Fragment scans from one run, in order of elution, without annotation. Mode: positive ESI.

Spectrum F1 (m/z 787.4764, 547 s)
[
142.9440 / 39
147.1124 / 40
164.9218 / 65
174.9516 / 49
184.0773 / 102
226.9519 / 89
232.8945 / 44
232.9143 / 68
234.8876 / 59
244.9774 / 51
310.9249 / 61
711.5461 / 379
784.5220 / 73
787.4739 / 1000
]

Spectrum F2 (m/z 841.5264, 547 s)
[
184.0745 / 517
200.9501 / 132
226.9491 / 330
291.1932 / 114
430.9099 / 110
743.5614 / 185
744.5665 / 138
761.5714 / 1000
762.5748 / 517
763.5848 / 109
838.5124 / 112
839.1999 / 118
839.5049 / 463
841.5182 / 186
]

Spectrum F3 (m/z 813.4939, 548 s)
[
107.0935 / 20
142.9411 / 51
158.9613 / 13
164.9218 / 51
177.1336 / 15
184.0726 / 117
200.9552 / 37
226.9462 / 18
336.9244 / 17
404.9184 / 20
731.5891 / 15
737.5754 / 77
811.4693 / 21
813.4908 / 1000
]

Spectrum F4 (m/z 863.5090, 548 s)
[
142.9417 / 54
158.9626 / 35
184.0702 / 57
226.9575 / 51
457.3175 / 28
767.5623 / 65
768.5129 / 40
785.5714 / 222
786.5473 / 66
787.5790 / 103
859.7009 / 33
860.5264 / 41
860.6677 / 36
863.5107 / 1000
]

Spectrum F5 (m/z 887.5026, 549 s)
[
226.9505 / 123
559.2720 / 226
592.5394 / 61
815.4355 / 54
815.4960 / 67
816.4341 / 61
816.4905 / 77
822.4490 / 70
883.6899 / 96
883.7330 / 102
884.7285 / 296
885.6627 / 57
885.7261 / 140
887.5098 / 1000
]

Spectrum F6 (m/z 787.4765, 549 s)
[
142.9357 / 69
164.9182 / 86
184.0664 / 80
200.9543 / 38
226.9516 / 55
232.9076 / 95
378.9218 / 34
671.5212 / 44
693.5233 / 92
711.4390 / 64
711.5551 / 440
712.5140 / 37
712.5660 / 44
787.4763 / 1000
]

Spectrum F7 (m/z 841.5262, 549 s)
[
158.9683 / 100
184.0781 / 158
226.9446 / 170
232.9184 / 107
362.9205 / 124
743.5623 / 127
761.4470 / 83
761.5638 / 403
762.5707 / 370
763.5857 / 95
838.4796 / 132
839.1720 / 103
839.5044 / 1000
841.5295 / 213
]

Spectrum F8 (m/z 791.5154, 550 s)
[
226.9291 / 41
226.9542 / 70
253.1918 / 81
635.4966 / 36
671.6025 / 57
693.5257 / 168
694.5522 / 64
711.5573 / 1000
712.4346 / 59
712.5538 / 453
713.5591 / 184
787.4671 / 175
788.4816 / 304
789.4850 / 176
]

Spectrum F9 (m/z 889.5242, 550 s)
[
142.9427 / 41
184.0499 / 48
184.0644 / 55
317.1973 / 45
559.2645 / 145
560.2763 / 47
611.4683 / 68
629.4699 / 48
886.6782 / 81
886.7275 / 65
887.3686 / 65
887.5071 / 445
887.7181 / 145
889.5256 / 1000
]

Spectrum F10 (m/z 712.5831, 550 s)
[
164.0794 / 26
232.9060 / 49
577.2866 / 26
577.3187 / 30
584.4670 / 27
586.4639 / 42
647.4814 / 28
696.5740 / 55
709.4821 / 47
709.5466 / 33
710.1982 / 26
710.4903 / 42
710.5554 / 58
712.5830 / 1000
]

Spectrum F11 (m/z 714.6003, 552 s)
[
148.1172 / 21
164.9194 / 26
184.0751 / 28
232.9078 / 31
290.2277 / 25
586.4901 / 28
679.5987 / 19
680.4515 / 20
696.5982 / 66
697.5965 / 37
698.5767 / 19
711.5438 / 21
712.5764 / 180
714.5988 / 1000
]

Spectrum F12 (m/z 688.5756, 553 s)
[
179.1444 / 76
180.1462 / 129
191.1423 / 98
193.1549 / 83
286.2144 / 75
288.2323 / 133
290.2054 / 66
290.2459 / 134
306.2321 / 115
458.4308 / 63
670.5838 / 112
685.4401 / 98
686.5142 / 66
688.5859 / 1000
]

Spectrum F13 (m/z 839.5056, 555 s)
[
118.0840 / 40
184.0718 / 263
185.0743 / 78
226.9486 / 103
362.9275 / 42
428.3488 / 45
431.9138 / 38
743.5419 / 58
761.5625 / 162
762.4435 / 42
762.5618 / 60
837.1898 / 65
837.4939 / 77
839.5009 / 1000
]

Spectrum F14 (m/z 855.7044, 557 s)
[
184.0735 / 1000
226.9487 / 78
288.0048 / 54
319.2196 / 117
321.2408 / 55
585.4414 / 53
599.4241 / 58
599.4620 / 73
601.4603 / 59
613.4877 / 80
787.4598 / 86
788.4803 / 67
853.7044 / 61
855.7054 / 705
]

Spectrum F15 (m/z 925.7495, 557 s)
[
226.9550 / 185
349.1926 / 87
349.2328 / 318
350.2377 / 89
643.4876 / 153
669.4076 / 76
669.4908 / 118
787.4807 / 128
788.4866 / 114
839.4849 / 77
861.5351 / 83
922.0121 / 113
922.6641 / 83
925.7491 / 1000
]

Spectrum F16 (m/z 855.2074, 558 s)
[
184.0770 / 155
223.0640 / 18
291.1901 / 25
319.2235 / 38
321.2442 / 21
355.0727 / 24
356.0701 / 18
599.4648 / 46
613.4772 / 25
716.6263 / 32
787.4844 / 45
788.4962 / 21
853.6482 / 16
855.2072 / 1000
]

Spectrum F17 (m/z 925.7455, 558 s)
[
226.9464 / 97
349.2305 / 244
350.2380 / 77
643.4334 / 61
643.4704 / 56
669.5264 / 53
670.5067 / 102
787.4767 / 161
813.4868 / 61
857.4819 / 68
857.5211 / 72
858.5015 / 75
923.7081 / 81
925.7471 / 1000
]

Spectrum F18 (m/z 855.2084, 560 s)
[
184.0742 / 176
226.9522 / 18
355.0641 / 19
357.0650 / 11
358.0868 / 12
373.0915 / 12
599.4598 / 28
787.4890 / 34
788.4653 / 21
851.6813 / 11
851.7397 / 14
852.6882 / 15
853.6174 / 36
855.2072 / 1000
]

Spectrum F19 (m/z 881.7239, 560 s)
[
216.9180 / 52
291.1962 / 107
305.2065 / 56
319.2221 / 229
333.2469 / 56
497.3906 / 84
599.4619 / 81
625.4856 / 60
696.5876 / 129
813.4933 / 316
814.4874 / 115
815.5086 / 64
879.7202 / 51
881.7260 / 1000
]

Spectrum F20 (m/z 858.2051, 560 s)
[
184.0728 / 746
291.1948 / 119
319.2201 / 91
320.2202 / 72
599.4764 / 147
787.4954 / 97
855.0384 / 123
855.2138 / 770
855.5284 / 67
855.7034 / 904
856.0251 / 94
856.2085 / 1000
856.7014 / 518
858.2150 / 640
]

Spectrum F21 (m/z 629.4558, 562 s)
[
347.1969 / 144
348.1970 / 87
349.2126 / 161
371.1698 / 76
378.3374 / 93
560.4220 / 184
560.5004 / 1000
561.5020 / 427
562.5018 / 134
598.5693 / 298
599.5085 / 72
599.5644 / 95
626.5226 / 85
627.5017 / 88
]

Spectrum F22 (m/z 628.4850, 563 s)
[
158.9603 / 108
200.9513 / 122
226.9270 / 115
226.9529 / 150
347.1985 / 152
349.2116 / 179
371.1954 / 175
560.4352 / 245
560.4968 / 1000
561.4927 / 386
562.4928 / 118
598.5635 / 203
625.4974 / 116
626.5675 / 129
]

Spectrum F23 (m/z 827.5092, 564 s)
[
158.9668 / 106
200.9581 / 47
226.9549 / 188
291.1313 / 31
326.2164 / 31
352.8996 / 34
707.5532 / 41
825.4928 / 32
825.6530 / 35
825.7070 / 61
827.5090 / 1000
]

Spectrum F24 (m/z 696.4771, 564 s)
[
158.9348 / 71
158.9637 / 208
200.9579 / 100
226.9473 / 153
301.2165 / 96
336.2622 / 114
336.3358 / 1000
337.3397 / 401
560.4960 / 826
561.5011 / 389
562.4824 / 97
693.4763 / 93
694.5693 / 137
694.6368 / 594
]

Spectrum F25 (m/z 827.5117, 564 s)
[
142.9395 / 87
158.9690 / 31
184.0755 / 44
200.9540 / 33
216.9214 / 67
226.9482 / 166
270.9806 / 34
333.1999 / 33
362.9227 / 31
404.9209 / 30
488.8915 / 38
526.2435 / 39
825.6692 / 33
827.5060 / 1000
]

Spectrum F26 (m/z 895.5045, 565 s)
[
226.9540 / 411
293.2066 / 110
317.1985 / 101
319.2239 / 134
611.4479 / 104
827.3154 / 95
827.5079 / 1000
828.5132 / 712
829.5021 / 153
830.5291 / 99
891.5280 / 144
892.5368 / 202
893.5506 / 125
893.7220 / 482
]

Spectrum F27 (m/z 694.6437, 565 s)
[
158.9507 / 97
181.0184 / 48
200.9438 / 92
216.9278 / 179
218.9272 / 54
226.9538 / 190
301.2067 / 106
336.3360 / 1000
337.3260 / 119
341.3134 / 53
560.4963 / 305
561.5054 / 79
692.6620 / 65
694.6453 / 551
]

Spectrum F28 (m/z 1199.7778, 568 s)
[
226.9445 / 24
437.2006 / 24
454.9196 / 25
488.8762 / 23
786.3806 / 33
821.6722 / 22
1197.4010 / 24
1197.7616 / 67
1199.7808 / 1000
]

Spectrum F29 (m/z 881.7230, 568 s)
[
291.1669 / 57
291.1987 / 70
319.1921 / 59
319.2217 / 164
599.4763 / 117
613.4716 / 88
696.5603 / 64
696.5992 / 118
813.4058 / 63
813.5035 / 319
814.4616 / 118
815.5017 / 123
879.6517 / 107
881.7206 / 1000
]

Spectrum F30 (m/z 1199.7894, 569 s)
[
220.1678 / 43
226.9537 / 146
420.8889 / 73
540.8772 / 48
638.4442 / 45
828.5208 / 61
829.4785 / 45
829.5130 / 45
865.5083 / 49
1199.7833 / 1000
]

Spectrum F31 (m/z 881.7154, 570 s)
[
200.9549 / 97
291.1962 / 94
305.2110 / 140
319.2195 / 201
320.2290 / 85
599.4657 / 124
611.4745 / 80
625.4813 / 91
696.5760 / 106
813.4865 / 235
814.5020 / 155
815.4944 / 301
816.5109 / 134
881.7240 / 1000
]

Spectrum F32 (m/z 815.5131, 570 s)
[
142.9427 / 73
200.9505 / 94
226.9429 / 70
336.9193 / 70
472.8985 / 57
695.5652 / 51
737.5168 / 56
737.5818 / 122
813.3090 / 52
813.5071 / 358
813.5992 / 63
813.6446 / 142
813.7012 / 98
815.5060 / 1000
]

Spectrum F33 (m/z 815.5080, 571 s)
[
184.0728 / 41
200.9566 / 97
226.9521 / 81
270.9614 / 24
270.9810 / 23
693.5312 / 20
695.5179 / 20
737.5740 / 39
739.5816 / 40
811.6246 / 23
813.3900 / 58
813.4976 / 177
813.7069 / 25
815.5064 / 1000
]

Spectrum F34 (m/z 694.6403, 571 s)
[
200.9514 / 42
216.9219 / 169
226.9546 / 186
251.1353 / 45
287.9738 / 35
307.3074 / 74
308.3097 / 70
336.3366 / 1000
337.3089 / 38
337.3433 / 229
352.9031 / 51
692.5385 / 61
692.6095 / 38
694.6443 / 533
]

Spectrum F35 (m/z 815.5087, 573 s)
[
142.9386 / 45
184.0760 / 12
200.9533 / 17
226.9516 / 8
270.9683 / 8
695.5638 / 22
696.5668 / 11
737.5685 / 10
739.5858 / 20
813.3768 / 11
813.4941 / 75
813.6375 / 9
813.7003 / 7
815.5083 / 1000
]

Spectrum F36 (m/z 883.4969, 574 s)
[
200.9509 / 34
226.9555 / 41
291.1946 / 32
319.2227 / 52
599.4559 / 28
813.4929 / 54
815.2526 / 25
815.5118 / 1000
816.3708 / 33
816.5157 / 399
817.4310 / 52
817.5180 / 154
818.5044 / 72
881.7261 / 300
]

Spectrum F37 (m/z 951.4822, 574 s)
[
349.2205 / 30
669.4880 / 37
669.5250 / 34
813.4801 / 57
814.4797 / 28
815.3327 / 41
815.3901 / 70
815.5082 / 1000
816.5134 / 476
817.3961 / 30
817.5122 / 214
818.5103 / 47
947.6763 / 38
951.4877 / 76
]

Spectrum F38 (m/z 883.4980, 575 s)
[
291.1945 / 25
319.2176 / 61
813.5044 / 34
814.5032 / 21
815.2540 / 20
815.3337 / 59
815.3723 / 50
815.5094 / 1000
816.3472 / 23
816.5114 / 579
817.5222 / 192
818.4998 / 42
881.5789 / 23
881.7179 / 223
]

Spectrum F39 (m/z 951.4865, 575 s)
[
226.9558 / 25
349.2370 / 63
813.4472 / 24
813.4870 / 22
814.4982 / 26
815.3345 / 52
815.5088 / 1000
816.3588 / 26
816.5156 / 504
817.5136 / 169
818.4867 / 38
883.4633 / 30
]

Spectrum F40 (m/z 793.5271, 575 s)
[
381.3065 / 46
437.2003 / 43
542.2534 / 42
637.5522 / 55
638.5641 / 41
673.5663 / 57
695.5552 / 318
696.5635 / 174
711.5563 / 65
713.5704 / 1000
714.4579 / 50
714.5733 / 427
715.5787 / 155
790.5745 / 43
]

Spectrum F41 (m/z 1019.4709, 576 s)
[
226.9513 / 29
813.5110 / 34
814.4952 / 38
815.3094 / 56
815.5085 / 1000
816.5150 / 581
817.3403 / 39
817.5235 / 228
818.4603 / 35
883.5054 / 89
884.5031 / 59
951.4876 / 140
952.3070 / 29
952.4482 / 44
]

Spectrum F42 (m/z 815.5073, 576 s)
[
142.9385 / 16
695.5359 / 11
696.5627 / 6
721.5826 / 5
739.5800 / 28
740.5845 / 6
813.4890 / 23
813.5858 / 7
813.6234 / 6
813.6843 / 9
815.5078 / 1000
]

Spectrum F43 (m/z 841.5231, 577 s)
[
142.9382 / 34
200.9557 / 17
226.9315 / 12
226.9556 / 29
291.1840 / 10
587.4408 / 11
721.5167 / 11
723.5751 / 11
763.6161 / 11
838.5356 / 11
839.1733 / 11
839.5030 / 67
839.6834 / 18
841.5248 / 1000
]

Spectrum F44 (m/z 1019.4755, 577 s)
[
226.9546 / 35
815.2714 / 39
815.3472 / 29
815.5080 / 1000
816.5134 / 523
817.5178 / 166
818.5165 / 32
841.5408 / 22
883.4468 / 38
883.5010 / 51
884.4767 / 25
885.5129 / 21
951.4880 / 82
952.4771 / 69
]

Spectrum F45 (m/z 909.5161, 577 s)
[
305.2107 / 49
319.2238 / 126
333.2079 / 38
625.4858 / 40
627.4451 / 29
713.5398 / 30
713.5776 / 32
841.3590 / 65
841.5234 / 1000
842.5302 / 459
843.4423 / 37
843.5211 / 142
844.5063 / 36
907.7317 / 265
]

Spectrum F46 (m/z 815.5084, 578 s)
[
142.9400 / 22
695.5585 / 10
696.5654 / 7
721.5789 / 7
739.5860 / 34
813.4902 / 21
815.5082 / 1000
]

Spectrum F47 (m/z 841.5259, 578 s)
[
142.9331 / 15
184.0768 / 18
226.9576 / 14
291.1883 / 10
585.4037 / 8
721.5499 / 8
723.5873 / 7
839.2091 / 10
839.4711 / 24
839.5158 / 25
839.5768 / 13
839.6794 / 12
839.7354 / 11
841.5229 / 1000
]

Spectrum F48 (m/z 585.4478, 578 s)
[
165.0903 / 47
284.3123 / 44
333.1872 / 53
519.3170 / 44
529.3961 / 89
582.5682 / 184
582.6053 / 320
583.5212 / 76
583.5988 / 191
585.4451 / 1000
]

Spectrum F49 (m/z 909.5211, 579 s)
[
142.9347 / 24
319.2254 / 43
839.5122 / 30
841.2908 / 25
841.3710 / 49
841.5229 / 1000
842.3705 / 45
842.5312 / 399
843.5286 / 179
907.6526 / 46
907.7383 / 163
909.5225 / 58
]

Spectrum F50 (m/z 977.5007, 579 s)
[
226.9542 / 48
815.5027 / 86
841.3191 / 55
841.5216 / 1000
842.3931 / 40
842.5217 / 470
843.5332 / 197
844.5067 / 49
909.4960 / 63
973.7841 / 109
974.7206 / 35
974.8311 / 53
975.8101 / 55
977.5111 / 37
]

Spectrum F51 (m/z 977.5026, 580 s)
[
336.9376 / 29
815.5020 / 51
839.2857 / 36
841.5213 / 1000
842.5303 / 432
843.4395 / 53
843.5223 / 219
844.5486 / 46
845.5352 / 40
973.7756 / 65
973.8137 / 84
975.6370 / 31
975.7817 / 68
977.4966 / 79
]

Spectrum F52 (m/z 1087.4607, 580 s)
[
815.2888 / 49
815.5111 / 1000
816.5101 / 543
817.3912 / 40
817.5152 / 301
818.5166 / 69
819.5313 / 32
883.5031 / 39
884.4979 / 45
951.4847 / 306
952.4802 / 80
953.4713 / 35
953.5030 / 42
1021.4427 / 32
]

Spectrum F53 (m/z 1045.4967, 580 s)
[
815.4390 / 95
815.5099 / 175
839.4757 / 69
841.3862 / 110
841.5188 / 1000
842.4305 / 103
842.5286 / 598
843.4494 / 66
843.5243 / 161
909.5479 / 84
977.4039 / 66
977.4937 / 112
978.5209 / 110
1043.8068 / 59
]

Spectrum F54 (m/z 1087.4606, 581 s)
[
226.9563 / 49
815.3239 / 46
815.3611 / 100
815.5110 / 1000
816.5139 / 588
817.4636 / 66
817.5286 / 140
818.4930 / 52
883.4788 / 56
951.4070 / 61
951.4769 / 148
952.4288 / 67
952.4805 / 121
953.5117 / 72
]

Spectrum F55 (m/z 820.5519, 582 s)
[
142.9405 / 60
251.1790 / 52
663.5750 / 41
721.5739 / 175
722.5362 / 106
723.5839 / 37
739.5834 / 640
740.5851 / 423
741.5271 / 49
741.5845 / 114
742.6090 / 39
816.5123 / 1000
817.5159 / 969
818.5214 / 356
]

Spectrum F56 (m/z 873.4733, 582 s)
[
321.2341 / 134
804.6315 / 109
815.2276 / 73
815.5143 / 1000
816.3911 / 80
816.5204 / 539
817.5146 / 162
869.6188 / 99
869.7244 / 292
870.7307 / 391
871.6195 / 93
871.6822 / 227
871.7315 / 501
873.4632 / 140
]

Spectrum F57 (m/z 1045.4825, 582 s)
[
815.4927 / 61
815.5370 / 96
816.5110 / 78
841.3616 / 105
841.5223 / 1000
842.5295 / 702
842.6141 / 59
842.6547 / 59
843.4467 / 67
843.5397 / 230
844.5228 / 67
910.5084 / 63
977.4958 / 151
978.5164 / 84
]

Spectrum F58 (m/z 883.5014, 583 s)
[
815.5089 / 1000
816.5129 / 465
817.5236 / 158
818.5129 / 54
881.7220 / 161
]

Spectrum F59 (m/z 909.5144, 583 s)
[
625.4766 / 22
627.4852 / 25
839.5241 / 21
841.5229 / 1000
842.3217 / 21
842.5319 / 507
842.6569 / 20
843.4622 / 58
843.5377 / 137
844.5362 / 44
907.6323 / 31
907.7391 / 101
909.5280 / 24
]

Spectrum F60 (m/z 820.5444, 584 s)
[
142.9425 / 60
542.2479 / 48
699.5913 / 73
721.5612 / 153
722.5883 / 98
723.6006 / 47
739.5854 / 688
740.5206 / 86
740.5882 / 378
741.5913 / 90
816.3891 / 62
816.5133 / 1000
817.5120 / 654
818.5075 / 284
]

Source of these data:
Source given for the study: animalia
MS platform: maXis
Preparation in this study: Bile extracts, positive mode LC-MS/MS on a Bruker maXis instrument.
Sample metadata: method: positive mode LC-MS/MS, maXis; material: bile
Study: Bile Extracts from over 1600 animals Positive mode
